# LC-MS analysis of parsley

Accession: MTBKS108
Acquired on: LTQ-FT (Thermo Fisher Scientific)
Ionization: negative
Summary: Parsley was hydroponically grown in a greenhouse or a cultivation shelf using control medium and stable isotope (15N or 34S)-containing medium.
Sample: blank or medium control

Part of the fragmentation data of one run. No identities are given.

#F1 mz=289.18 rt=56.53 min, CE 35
271.30; I=100

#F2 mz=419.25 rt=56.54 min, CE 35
304.71; I=6
337.52; I=5
355.36; I=27
356.46; I=10
373.28; I=100
375.23; I=6
383.29; I=5
384.07; I=22
401.14; I=30
402.02; I=9

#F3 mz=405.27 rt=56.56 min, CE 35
311.12; I=4
341.47; I=28
359.22; I=100
367.18; I=4
370.06; I=11
385.22; I=4
386.75; I=5
387.42; I=4
396.02; I=4

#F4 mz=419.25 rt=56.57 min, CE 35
321.89; I=5
337.37; I=7
354.70; I=7
355.31; I=29
373.26; I=100
375.85; I=5
384.12; I=8
396.13; I=6
401.20; I=22
402.19; I=11

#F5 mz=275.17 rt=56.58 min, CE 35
257.24; I=100

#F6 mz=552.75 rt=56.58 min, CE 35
221.99; I=76
407.21; I=47
416.26; I=43
457.18; I=44
484.86; I=81
506.21; I=78
506.93; I=86
516.28; I=100
535.12; I=79
535.73; I=41

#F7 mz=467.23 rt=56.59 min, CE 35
388.19; I=24
398.98; I=48
409.27; I=26
420.81; I=63
423.03; I=49
449.12; I=51
450.07; I=26
452.35; I=72
458.13; I=100
466.93; I=27

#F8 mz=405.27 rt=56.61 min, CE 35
309.16; I=5
341.35; I=21
359.27; I=100
362.35; I=6
370.07; I=9
387.15; I=15

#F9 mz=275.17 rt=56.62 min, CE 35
257.20; I=100
259.23; I=5

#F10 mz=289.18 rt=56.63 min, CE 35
271.20; I=100

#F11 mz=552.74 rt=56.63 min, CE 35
222.04; I=21
456.26; I=100
457.24; I=32
461.42; I=24
506.28; I=83
507.29; I=31
508.81; I=27
530.72; I=54
534.75; I=66
535.41; I=27

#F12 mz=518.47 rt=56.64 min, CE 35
422.30; I=26
450.06; I=21
454.91; I=37
456.18; I=31
472.33; I=70
473.24; I=40
482.20; I=100
483.22; I=84
499.70; I=42
501.56; I=18

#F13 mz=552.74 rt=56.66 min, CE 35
221.81; I=100
456.30; I=51
457.30; I=10
464.87; I=17
488.89; I=17
506.19; I=11
506.88; I=18
515.59; I=26
530.16; I=26
534.77; I=66

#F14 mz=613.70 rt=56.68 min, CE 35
488.33; I=100
529.02; I=32
545.43; I=41
570.71; I=38
577.32; I=33
582.64; I=85
593.22; I=49
596.13; I=44
604.54; I=77
613.63; I=47

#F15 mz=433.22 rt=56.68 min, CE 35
341.13; I=16
351.18; I=18
369.21; I=72
387.10; I=100
389.13; I=16
398.18; I=36
412.96; I=15
415.08; I=43
416.20; I=16
425.28; I=15

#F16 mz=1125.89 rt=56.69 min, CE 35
556.41; I=100
1065.03; I=22
1088.03; I=67
1102.61; I=42
1107.43; I=91
1108.20; I=31
1110.20; I=43
1113.26; I=58
1121.53; I=15

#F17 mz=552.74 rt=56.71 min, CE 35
221.38; I=75
222.00; I=75
222.77; I=40
456.35; I=100
457.43; I=28
506.91; I=39
508.80; I=37
516.31; I=48
526.65; I=37
534.66; I=91

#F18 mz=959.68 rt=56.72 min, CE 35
505.23; I=5
789.68; I=21
887.01; I=8
901.33; I=26
915.15; I=56
942.23; I=100

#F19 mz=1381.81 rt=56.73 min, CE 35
1295.48; I=100

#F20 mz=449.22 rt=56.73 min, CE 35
205.13; I=22
335.13; I=20
349.41; I=21
403.02; I=54
403.67; I=29
413.24; I=40
426.30; I=26
430.85; I=100
432.08; I=21
448.98; I=19

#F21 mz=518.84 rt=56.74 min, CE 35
429.20; I=19
446.47; I=27
456.29; I=100
472.60; I=41
473.30; I=22
475.38; I=16
482.23; I=63
483.18; I=33
498.89; I=16
518.74; I=40

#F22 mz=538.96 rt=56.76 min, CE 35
406.21; I=5
431.05; I=100
467.63; I=5
492.73; I=27
495.28; I=4
507.49; I=5
520.85; I=10

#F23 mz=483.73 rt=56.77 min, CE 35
201.09; I=14
237.15; I=25
437.32; I=39
438.06; I=25
440.08; I=20
448.06; I=100
461.09; I=14
465.21; I=29
466.06; I=44
474.85; I=25

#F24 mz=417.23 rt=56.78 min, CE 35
271.45; I=11
319.23; I=10
353.38; I=53
368.39; I=11
371.02; I=100
372.94; I=17
379.35; I=8
398.72; I=44
399.43; I=33
400.18; I=15

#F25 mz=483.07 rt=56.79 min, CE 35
292.98; I=41
317.03; I=29
421.78; I=18
423.13; I=17
425.89; I=29
436.34; I=48
439.15; I=52
447.29; I=42
464.93; I=100
473.71; I=40

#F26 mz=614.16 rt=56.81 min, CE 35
372.29; I=13
529.25; I=13
550.87; I=16
567.80; I=40
569.37; I=39
570.98; I=31
572.99; I=54
595.78; I=100
596.65; I=16
605.50; I=18

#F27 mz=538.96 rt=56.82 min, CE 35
431.02; I=100
520.81; I=20

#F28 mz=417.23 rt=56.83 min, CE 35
239.22; I=9
302.93; I=14
348.98; I=21
353.34; I=74
354.28; I=34
371.15; I=100
373.16; I=13
379.13; I=27
399.07; I=46
399.97; I=8

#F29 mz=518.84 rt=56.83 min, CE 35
393.14; I=11
445.77; I=10
455.05; I=18
456.17; I=44
473.38; I=13
475.65; I=8
482.12; I=77
483.18; I=100
493.42; I=16
500.68; I=18

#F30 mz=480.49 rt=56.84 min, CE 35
333.45; I=29
367.13; I=45
383.75; I=28
434.23; I=24
435.63; I=31
436.36; I=73
444.20; I=100
451.99; I=34
461.77; I=57
463.00; I=55
